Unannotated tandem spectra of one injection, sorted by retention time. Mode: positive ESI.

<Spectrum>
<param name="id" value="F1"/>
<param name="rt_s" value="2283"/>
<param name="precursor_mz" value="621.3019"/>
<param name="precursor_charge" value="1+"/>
<MZ>121.100 147.115 159.078 189.161 193.039 197.129 205.038 213.161 215.140 223.049 231.074 239.043 241.060 241.192 243.171 244.994 271.202 279.111 281.126 295.104 297.121 321.024 335.173 351.167 377.086 397.055 433.148 453.117 509.178 565.239 621.302</MZ>
<intensity>1 3 4 1 3 1 1 4 12 15 1 1 2 2 3 2 20 21 1 2 2 2 13 1 3 3 26 17 37 5 100</intensity>
</Spectrum>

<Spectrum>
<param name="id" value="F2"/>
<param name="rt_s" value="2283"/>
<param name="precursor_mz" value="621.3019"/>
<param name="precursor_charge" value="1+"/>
<MZ>215.127 241.169 271.174 279.072 335.141 433.168 453.126 509.184 565.251 621.308</MZ>
<intensity>4 7 13 5 17 9 4 38 100 32</intensity>
</Spectrum>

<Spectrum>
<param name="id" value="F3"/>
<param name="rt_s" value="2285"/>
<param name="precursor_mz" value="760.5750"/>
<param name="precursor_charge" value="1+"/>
<MZ>184.022 193.891 261.326 292.079 460.910 578.382 632.008 637.824 649.570 663.565 702.520 749.136</MZ>
<intensity>100 24 31 36 37 44 44 84 28 45 30 64</intensity>
</Spectrum>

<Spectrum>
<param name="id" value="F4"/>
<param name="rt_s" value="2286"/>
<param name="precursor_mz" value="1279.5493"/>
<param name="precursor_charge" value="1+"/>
<MZ>508.179 604.247 626.278 643.366 669.521 889.612 959.541 994.433 996.434 1084.078 1145.370 1171.425 1195.488 1198.230 1200.970 1232.733 1260.711 1261.976</MZ>
<intensity>39 19 39 78 13 22 44 59 44 24 35 100 82 41 28 29 52 88</intensity>
</Spectrum>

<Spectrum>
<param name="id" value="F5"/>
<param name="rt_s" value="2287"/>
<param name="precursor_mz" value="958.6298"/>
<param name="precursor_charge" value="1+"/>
<MZ>623.604 691.185 695.262 744.680 796.646 868.609 901.639 914.523 915.776 937.492 940.765 941.612 950.866 951.924</MZ>
<intensity>65 55 14 23 100 72 38 42 61 88 29 74 13 46</intensity>
</Spectrum>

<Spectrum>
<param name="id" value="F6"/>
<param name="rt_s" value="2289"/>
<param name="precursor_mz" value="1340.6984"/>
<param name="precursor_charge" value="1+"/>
<MZ>345.322 368.107 470.678 505.764 539.374 599.169 609.424 659.232 663.616 704.500 705.802 712.040 717.466 719.352 720.302 722.499 733.917 737.369 738.223 807.418 855.939 874.696 884.434 947.363 966.847 1116.647 1139.877 1161.685 1179.953 1240.785 1250.298 1255.161 1255.849 1304.674 1322.353 1340.679</MZ>
<intensity>5 8 2 4 6 3 8 4 7 8 3 2 2 97 100 5 3 6 2 3 9 6 6 3 3 6 4 3 3 5 6 3 9 3 6 30</intensity>
</Spectrum>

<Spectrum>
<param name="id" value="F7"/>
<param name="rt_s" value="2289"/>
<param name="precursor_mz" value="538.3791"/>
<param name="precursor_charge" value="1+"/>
<MZ>95.084 97.100 98.983 104.106 109.100 123.115 124.998 149.042 155.008 184.071 281.049 283.044 299.059 301.055 341.336 366.368 397.362</MZ>
<intensity>6 3 4 40 5 2 2 6 6 16 3 4 4 4 2 18 100</intensity>
</Spectrum>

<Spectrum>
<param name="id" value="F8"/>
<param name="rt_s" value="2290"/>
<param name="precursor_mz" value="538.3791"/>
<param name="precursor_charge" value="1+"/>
<MZ>115.092 226.886 236.167 397.377 398.190 412.994 495.963 502.435 520.341</MZ>
<intensity>2 9 4 31 12 5 18 4 100</intensity>
</Spectrum>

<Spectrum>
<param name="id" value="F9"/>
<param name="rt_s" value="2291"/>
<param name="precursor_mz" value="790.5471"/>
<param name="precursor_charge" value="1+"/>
<MZ>286.008 330.786 367.876 384.341 405.947 429.765 435.102 462.815 505.220 558.710 638.294 666.492 674.219 675.315 690.309 704.425 730.415 731.490 734.676 746.419 748.052 771.012 773.838</MZ>
<intensity>8 16 12 14 16 12 19 16 7 13 40 53 20 7 15 100 12 32 8 20 16 20 46</intensity>
</Spectrum>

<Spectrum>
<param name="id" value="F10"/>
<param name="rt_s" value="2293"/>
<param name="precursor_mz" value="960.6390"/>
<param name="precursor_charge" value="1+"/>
<MZ>298.887 388.165 521.359 591.150 597.645 621.186 623.327 629.421 691.830 769.102 833.161 840.674 858.511 901.639 929.664 942.721 943.773</MZ>
<intensity>76 18 27 17 38 17 53 21 16 21 23 73 100 35 30 38 21</intensity>
</Spectrum>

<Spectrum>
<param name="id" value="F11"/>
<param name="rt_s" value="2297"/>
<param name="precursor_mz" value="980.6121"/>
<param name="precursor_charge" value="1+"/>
<MZ>357.179 360.178 376.925 386.350 480.213 490.462 534.410 583.326 625.300 643.424 657.192 696.034 713.045 719.617 756.746 760.719 833.633 840.879 860.401 866.708 876.670 921.482 939.719 954.185 956.629 962.038 962.785</MZ>
<intensity>27 29 15 25 28 19 21 26 12 42 23 41 28 14 44 40 100 24 29 19 31 18 41 25 28 36 70</intensity>
</Spectrum>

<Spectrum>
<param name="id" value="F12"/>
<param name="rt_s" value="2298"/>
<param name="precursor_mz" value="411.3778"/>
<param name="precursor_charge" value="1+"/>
<MZ>109.121 127.158 235.262 313.231 336.886 355.007 392.756 393.455 396.122</MZ>
<intensity>100 44 33 15 13 21 22 20 43</intensity>
</Spectrum>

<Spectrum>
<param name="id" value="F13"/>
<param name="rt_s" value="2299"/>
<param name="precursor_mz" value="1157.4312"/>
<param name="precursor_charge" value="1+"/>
<MZ>317.051 417.100 465.044 481.073 629.165 668.189 669.191 683.221 684.226 685.221</MZ>
<intensity>3 2 2 5 3 2 17 8 19 100</intensity>
</Spectrum>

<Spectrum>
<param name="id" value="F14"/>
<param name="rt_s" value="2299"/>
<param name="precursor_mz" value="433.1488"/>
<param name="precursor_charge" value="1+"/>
<MZ>91.053 98.983 133.099 147.115 151.014 159.018 159.078 161.130 163.013 181.024 189.161 208.950 210.947 215.140 223.049 226.984 241.059 244.994 279.111 321.024 377.087 433.148</MZ>
<intensity>2 21 1 25 2 1 2 2 3 1 3 2 2 5 7 2 1 41 5 14 20 100</intensity>
</Spectrum>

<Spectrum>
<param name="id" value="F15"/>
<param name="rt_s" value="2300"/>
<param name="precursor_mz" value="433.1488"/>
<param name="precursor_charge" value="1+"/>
<MZ>186.991 215.084 223.092 226.880 244.993 279.081 321.061 335.238 377.102</MZ>
<intensity>3 6 8 2 9 27 20 2 100</intensity>
</Spectrum>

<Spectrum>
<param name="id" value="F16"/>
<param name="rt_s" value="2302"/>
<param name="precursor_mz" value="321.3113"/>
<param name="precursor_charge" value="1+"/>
<MZ>93.069 95.084 97.064 97.100 99.079 107.084 109.100 111.079 111.115 117.009 121.100 123.115 125.095 125.131 135.115 137.131 139.110 147.019 149.130 151.146 153.125 163.146 165.161 175.013 177.162 191.177 205.192 207.208 219.207 223.049 233.223 241.059 247.239 251.235 303.301 321.311</MZ>
<intensity>2 18 3 21 1 2 16 4 13 1 7 10 3 4 9 5 2 3 8 3 1 4 1 2 2 1 1 1 1 4 1 2 1 1 21 100</intensity>
</Spectrum>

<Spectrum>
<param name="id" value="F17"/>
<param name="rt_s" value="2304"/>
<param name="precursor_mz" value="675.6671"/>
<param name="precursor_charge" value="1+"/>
<MZ>160.797 184.095 366.755 422.438 424.310 449.816 469.173 481.770 516.121 542.779 547.609 551.469 570.127 572.546 589.392 613.377 617.749 619.060 620.233 630.588 658.396 669.381</MZ>
<intensity>6 25 42 13 7 9 11 12 5 7 12 41 9 48 28 9 13 65 100 21 32 10</intensity>
</Spectrum>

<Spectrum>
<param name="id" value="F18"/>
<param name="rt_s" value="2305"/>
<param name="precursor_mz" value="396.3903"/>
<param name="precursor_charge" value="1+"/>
<MZ>141.068 143.083 147.019 159.078 175.013 183.018 195.054 205.038 211.048 223.048 239.043 241.059 303.014</MZ>
<intensity>3 4 4 12 7 2 3 5 3 100 4 35 2</intensity>
</Spectrum>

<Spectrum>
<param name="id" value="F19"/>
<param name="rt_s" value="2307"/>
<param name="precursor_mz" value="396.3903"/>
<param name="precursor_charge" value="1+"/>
<MZ>159.036 171.042 205.158 222.985 239.067 241.111 245.128 285.121 293.218 317.222 379.651</MZ>
<intensity>2 2 8 100 4 12 11 3 3 2 3</intensity>
</Spectrum>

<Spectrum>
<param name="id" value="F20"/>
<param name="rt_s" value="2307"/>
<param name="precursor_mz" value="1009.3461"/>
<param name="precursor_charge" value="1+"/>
<MZ>317.051 335.061 465.041 479.074 480.077 481.072 499.082 645.094 733.199 896.223 897.220</MZ>
<intensity>4 2 7 10 11 81 9 4 3 7 100</intensity>
</Spectrum>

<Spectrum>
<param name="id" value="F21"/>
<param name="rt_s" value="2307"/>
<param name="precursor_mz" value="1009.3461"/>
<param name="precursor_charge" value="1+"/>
<MZ>896.317 897.360 951.436 952.373 953.334</MZ>
<intensity>4 21 3 21 100</intensity>
</Spectrum>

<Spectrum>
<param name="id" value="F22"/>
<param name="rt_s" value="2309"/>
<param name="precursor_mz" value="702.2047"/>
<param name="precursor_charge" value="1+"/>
<MZ>184.078 185.184 209.917 219.265 332.964 334.384 372.424 376.457 378.032 394.293 410.330 444.333 464.378 484.586 485.290 492.987 499.312 528.367 540.595 561.725 582.571 601.285 603.871 613.492 615.706 639.470 641.548 642.569 643.587 646.418 664.388 674.226 677.321 683.671 684.650 686.225</MZ>
<intensity>100 15 12 10 13 19 10 18 22 11 13 10 14 15 17 11 17 12 12 12 17 18 31 40 12 15 42 51 12 23 14 28 10 23 42 45</intensity>
</Spectrum>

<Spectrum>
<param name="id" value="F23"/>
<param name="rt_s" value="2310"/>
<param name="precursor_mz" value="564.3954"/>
<MZ>104.105 113.119 149.967 155.008 170.972 216.062 220.951 267.287 292.246 368.651 368.679 387.817 392.382 423.378 508.068 509.162</MZ>
<intensity>6 3 3 5 3 5 3 3 4 3 3 3 10 100 3 4</intensity>
</Spectrum>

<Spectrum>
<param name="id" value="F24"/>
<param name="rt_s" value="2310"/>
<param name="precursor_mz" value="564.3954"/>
<MZ>423.459 503.459 508.319 509.234 546.433 547.411</MZ>
<intensity>28 4 2 11 100 7</intensity>
</Spectrum>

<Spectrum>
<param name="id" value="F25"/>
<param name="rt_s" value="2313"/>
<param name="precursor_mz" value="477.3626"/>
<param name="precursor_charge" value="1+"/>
<MZ>131.031 155.026 184.020 207.193 228.771 245.217 251.879 255.260 305.354 341.869 350.832 360.701 363.442 364.376 367.120 371.446 375.050 391.858 415.364 416.281 417.236 418.142 419.282 421.391 427.143 431.287 435.213 440.102 442.289 444.493 449.374 450.504 459.269 460.309 463.665 468.830</MZ>
<intensity>6 21 5 5 4 4 4 5 7 5 3 3 16 6 11 3 3 11 7 6 15 11 5 10 6 11 14 9 11 7 9 15 100 54 20 11</intensity>
</Spectrum>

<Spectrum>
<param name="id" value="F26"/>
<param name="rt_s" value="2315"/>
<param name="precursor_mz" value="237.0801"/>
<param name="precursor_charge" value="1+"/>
<MZ>116.967 134.977 152.987 195.033 237.078</MZ>
<intensity>79 10 3 100 11</intensity>
</Spectrum>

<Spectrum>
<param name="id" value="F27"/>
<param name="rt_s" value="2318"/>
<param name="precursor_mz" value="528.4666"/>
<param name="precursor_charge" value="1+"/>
<MZ>209.206 273.276 283.214 295.264 328.251 329.327 337.359 338.160 339.271 347.086 350.238 353.194 368.337 381.343 383.427 387.125 396.299 411.690 443.713 464.935 468.274 469.043 470.396 482.517 483.919 485.334 489.760 495.265 497.294 501.148 510.402 511.467 514.187 517.273 519.258 520.286</MZ>
<intensity>6 7 11 10 5 12 9 6 7 6 5 6 5 5 6 10 7 6 17 7 33 10 50 12 18 9 5 11 9 8 99 100 7 5 9 22</intensity>
</Spectrum>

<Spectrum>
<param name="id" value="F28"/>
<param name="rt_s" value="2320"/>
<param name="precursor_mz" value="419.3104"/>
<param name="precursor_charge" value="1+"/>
<MZ>71.072 85.096 127.029 141.110 148.956 261.118 275.062 289.065 293.090 401.258</MZ>
<intensity>4 11 62 3 3 4 100 5 27 2</intensity>
</Spectrum>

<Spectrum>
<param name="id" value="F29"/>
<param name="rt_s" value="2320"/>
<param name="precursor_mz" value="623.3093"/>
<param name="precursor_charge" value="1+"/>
<MZ>147.115 148.118 160.082 184.071 190.164 215.139 216.144 223.049 244.993 246.998 271.202 272.205 273.208 279.110 280.114 281.118 295.105 321.024 336.176 337.179 377.086 378.089 379.092 433.147 434.151 435.153 454.112 455.116 510.180 511.185 567.241 623.308</MZ>
<intensity>2 1 1 1 1 1 1 1 1 1 1 1 1 1 1 1 1 1 1 1 1 2 1 3 11 12 1 1 1 1 1 100</intensity>
</Spectrum>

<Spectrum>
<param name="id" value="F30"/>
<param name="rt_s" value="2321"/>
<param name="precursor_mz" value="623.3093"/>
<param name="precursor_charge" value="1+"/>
<MZ>175.047 216.116 241.294 242.185 243.254 271.211 272.181 273.264 280.123 281.015 321.140 335.302 336.175 337.163 378.186 379.102 433.232 434.128 435.170 441.340 454.148 455.200 509.247 510.261 511.207 565.485 566.298 567.243 605.565</MZ>
<intensity>2 3 3 5 4 5 6 5 3 3 3 7 11 6 9 4 9 24 26 3 2 5 4 6 38 2 22 100 3</intensity>
</Spectrum>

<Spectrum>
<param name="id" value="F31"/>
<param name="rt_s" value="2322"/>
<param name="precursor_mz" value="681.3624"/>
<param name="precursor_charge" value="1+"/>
<MZ>195.147 205.193 308.115 359.054 379.112 408.342 467.429 469.440 492.406 493.698 501.407 502.510 508.356 519.096 521.941 533.222 541.920 552.465 557.696 561.455 565.510 583.258 584.010 593.441 595.905 618.485 621.578 622.410 625.513 633.368 637.278 645.367 647.722 649.037 663.409 664.688</MZ>
<intensity>19 26 19 36 20 18 19 39 16 18 39 42 21 22 22 42 16 35 22 19 21 22 49 20 44 35 48 43 40 24 83 35 40 38 100 26</intensity>
</Spectrum>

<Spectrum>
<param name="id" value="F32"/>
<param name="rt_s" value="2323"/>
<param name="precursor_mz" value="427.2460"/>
<MZ>111.071 129.002 165.006 178.950 194.991 247.020 248.075 261.035 262.997 269.142 287.154 329.092 330.160 345.150 347.224 367.220 409.382 410.282 411.272</MZ>
<intensity>4 14 4 34 5 49 2 61 3 100 27 62 2 3 4 2 8 5 7</intensity>
</Spectrum>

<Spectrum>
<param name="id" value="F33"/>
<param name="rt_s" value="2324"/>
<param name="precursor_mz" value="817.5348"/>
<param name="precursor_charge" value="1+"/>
<MZ>107.010 120.964 147.109 163.109 184.070 185.074 208.259 219.171 227.055 257.078 337.269 363.421 412.819 431.212 436.260 445.721 457.222 481.226 610.510 736.070 767.070</MZ>
<intensity>4 5 3 20 100 16 3 92 3 3 8 4 3 8 3 3 7 8 3 3 4</intensity>
</Spectrum>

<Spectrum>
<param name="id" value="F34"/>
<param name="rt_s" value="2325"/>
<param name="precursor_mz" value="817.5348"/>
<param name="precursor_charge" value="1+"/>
<MZ>184.148 199.028 219.126 300.066 361.426 431.148 445.432 457.323 479.416 481.321 507.279 534.365 576.322 578.413 588.392 632.419 633.506 634.782 645.826 687.829 688.488 716.270 731.744 732.625 733.295 737.421 745.484 754.300 757.567 758.648 761.353 773.837 783.847 799.547 800.278 808.626</MZ>
<intensity>7 3 4 3 3 2 3 13 4 23 5 2 93 2 2 100 4 2 3 4 11 4 3 6 3 6 3 3 5 11 3 2 3 44 3 2</intensity>
</Spectrum>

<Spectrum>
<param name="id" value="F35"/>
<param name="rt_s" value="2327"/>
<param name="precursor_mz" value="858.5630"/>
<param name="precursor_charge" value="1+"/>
<MZ>184.106 474.409 503.290 504.167 522.362 556.794 567.249 577.485 580.022 580.634 594.276 597.591 606.439 613.354 659.778 671.725 672.608 673.692 675.884 717.768 760.706 771.499 773.389 774.704 783.559 798.411 799.652 800.543 815.545 817.323 822.797 826.676 827.987 840.658 841.637 848.906</MZ>
<intensity>39 7 6 10 9 7 7 8 7 8 7 7 8 8 9 9 18 85 7 10 9 97 44 8 10 15 36 8 6 11 9 16 9 100 64 24</intensity>
</Spectrum>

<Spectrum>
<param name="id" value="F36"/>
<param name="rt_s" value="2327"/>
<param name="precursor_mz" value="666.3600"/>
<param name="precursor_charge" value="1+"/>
<MZ>184.070 199.165 215.140 223.048 271.201 279.110 335.172 433.148 453.116 509.177 565.239 621.301</MZ>
<intensity>7 2 3 5 8 9 10 9 10 42 11 100</intensity>
</Spectrum>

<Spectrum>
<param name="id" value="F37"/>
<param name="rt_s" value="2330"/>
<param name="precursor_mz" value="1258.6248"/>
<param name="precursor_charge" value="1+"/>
<MZ>404.996 647.234 688.231 768.280 810.604 818.542 920.701 998.523 1011.127 1090.792 1173.319 1178.566 1185.156 1192.342 1218.436 1229.234 1237.883 1255.181 1257.022</MZ>
<intensity>9 22 51 52 32 13 19 27 27 89 100 56 84 21 39 57 97 40 23</intensity>
</Spectrum>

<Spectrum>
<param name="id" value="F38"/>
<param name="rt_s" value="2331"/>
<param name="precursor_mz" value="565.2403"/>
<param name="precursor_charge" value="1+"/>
<MZ>104.105 117.872 128.951 147.115 151.035 159.078 160.082 175.013 184.070 185.149 215.140 216.143 223.049 224.052 241.060 242.063 243.171 244.173 271.201 272.205 279.110 280.114 297.121 298.127 311.292 328.263 336.176 377.085 378.088 397.052 398.057 425.386 453.113 454.120 496.718 510.183</MZ>
<intensity>15 5 8 8 5 21 8 11 14 5 28 30 100 66 13 9 7 7 24 45 38 37 7 6 6 5 7 22 10 14 8 10 13 31 5 34</intensity>
</Spectrum>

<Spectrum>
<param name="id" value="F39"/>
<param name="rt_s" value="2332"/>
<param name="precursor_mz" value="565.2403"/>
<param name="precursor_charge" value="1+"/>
<MZ>198.237 216.207 242.185 272.210 335.081 336.243 350.209 371.189 372.154 425.227 451.060 453.390 454.267 457.230 479.282 480.732 489.774 502.388 503.260 506.482 508.483 509.328 510.239 521.822 530.536 531.506 534.477 547.402 548.477 549.486 557.840</MZ>
<intensity>2 3 4 5 3 11 3 5 3 16 3 6 6 2 2 2 3 3 3 4 4 20 100 4 4 3 2 17 63 20 3</intensity>
</Spectrum>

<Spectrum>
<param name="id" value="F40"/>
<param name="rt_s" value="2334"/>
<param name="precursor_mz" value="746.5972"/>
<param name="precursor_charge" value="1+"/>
<MZ>183.997 463.257 547.371 561.452 605.518 659.242 661.064 686.430 694.089 711.708 728.509 729.540</MZ>
<intensity>100 3 4 4 25 4 3 4 2 2 13 9</intensity>
</Spectrum>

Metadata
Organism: Homo sapiens
MS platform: LTQ Orbitrap Velos
Treatment: pandemic H1N1 influenza virus (Cal04)
Time: 7 h
Strain: Calu-3
Material: cultured lung cells, lipid extract
Method: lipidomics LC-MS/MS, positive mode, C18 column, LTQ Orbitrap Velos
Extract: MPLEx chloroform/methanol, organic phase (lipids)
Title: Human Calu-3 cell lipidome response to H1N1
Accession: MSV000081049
